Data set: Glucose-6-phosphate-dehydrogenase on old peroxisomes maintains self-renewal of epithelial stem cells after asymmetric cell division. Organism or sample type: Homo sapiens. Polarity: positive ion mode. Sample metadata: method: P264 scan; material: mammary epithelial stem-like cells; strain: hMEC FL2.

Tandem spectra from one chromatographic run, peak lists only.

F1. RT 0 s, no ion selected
above 15% of base peak: 459.7000, 495.7000, 505.8000, 526.4000, 541.8000, 557.1000, 680.7000, 695.8000, 732.0000, 757.2000, 772.6000, 808.6000, 840.4000, 844.6000, 859.9000, 875.2000, 907.0000, 911.2000, 926.6000, 941.9000

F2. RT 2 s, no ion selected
above 15% of base peak: 510.7000, 537.1000, 577.5000, 592.8000, 610.0000, 628.7000, 659.5000, 674.9000, 690.2000, 691.5000, 710.9000, 733.5000, 777.6000, 793.0000, 808.3000, 829.0000, 844.3000, 875.0000, 895.7000, 948.4000

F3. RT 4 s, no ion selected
above 15% of base peak: 484.9000, 507.4000, 536.2000, 551.5000, 557.0000, 582.3000, 618.4000, 685.1000, 700.4000, 736.4000, 782.5000, 824.1000, 845.0000, 849.3000, 864.6000, 880.0000, 921.4000, 926.0000, 931.3000, 946.7000

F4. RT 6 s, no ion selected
above 15% of base peak: 480.1000, 495.5000, 510.8000, 552.4000, 577.6000, 592.9000, 619.1000, 623.7000, 644.3000, 659.7000, 690.5000, 695.8000, 726.4000, 757.2000, 772.5000, 793.3000, 808.7000, 839.4000, 840.6000, 870.1000

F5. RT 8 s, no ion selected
above 15% of base peak: 459.8000, 480.5000, 485.9000, 533.1000, 593.3000, 613.9000, 629.3000, 644.6000, 649.9000, 665.3000, 680.6000, 696.0000, 754.6000, 773.6000, 819.5000, 829.4000, 880.7000, 916.7000, 932.2000, 947.5000

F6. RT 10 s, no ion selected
above 15% of base peak: 450.3000, 455.7000, 480.9000, 496.3000, 511.7000, 532.3000, 547.7000, 598.9000, 614.3000, 686.3000, 717.0000, 733.5000, 753.0000, 758.6000, 798.5000, 799.1000, 819.7000, 850.5000, 922.5000, 938.0000

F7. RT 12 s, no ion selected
above 15% of base peak: 497.5000, 522.5000, 537.9000, 553.2000, 564.1000, 568.5000, 604.6000, 619.9000, 647.4000, 702.0000, 712.9000, 753.5000, 768.8000, 784.1000, 804.8000, 852.0000, 867.3000, 886.9000, 909.0000, 933.0000

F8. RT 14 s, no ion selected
above 15% of base peak: 461.4000, 476.7000, 493.2000, 522.8000, 543.5000, 558.7000, 574.2000, 610.2000, 621.2000, 625.5000, 676.9000, 692.3000, 728.4000, 789.7000, 825.8000, 841.1000, 856.5000, 892.5000, 923.2000, 928.5000

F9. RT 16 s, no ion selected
above 15% of base peak: 456.6000, 461.8000, 477.3000, 492.7000, 508.0000, 582.5000, 605.6000, 620.9000, 636.2000, 641.7000, 670.3000, 672.3000, 764.5000, 800.6000, 846.7000, 882.7000, 898.0000, 913.4000, 928.7000, 934.1000

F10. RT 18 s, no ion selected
above 15% of base peak: 498.2000, 513.6000, 518.8000, 564.9000, 585.6000, 600.9000, 616.3000, 631.6000, 667.6000, 699.3000, 755.0000, 776.0000, 791.2000, 801.1000, 816.4000, 831.8000, 913.9000, 925.0000, 929.3000, 944.6000

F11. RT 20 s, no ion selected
above 15% of base peak: 452.5000, 468.0000, 483.4000, 550.1000, 580.9000, 596.2000, 611.6000, 626.9000, 683.9000, 693.7000, 739.8000, 760.4000, 791.3000, 822.0000, 838.6000, 852.8000, 863.6000, 888.8000, 904.1000, 919.5000

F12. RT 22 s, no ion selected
above 15% of base peak: 484.0000, 530.0000, 540.1000, 545.4000, 591.5000, 627.6000, 658.2000, 709.7000, 740.4000, 745.7000, 755.8000, 791.7000, 822.5000, 837.8000, 843.1000, 848.7000, 858.5000, 904.6000, 909.9000, 930.8000
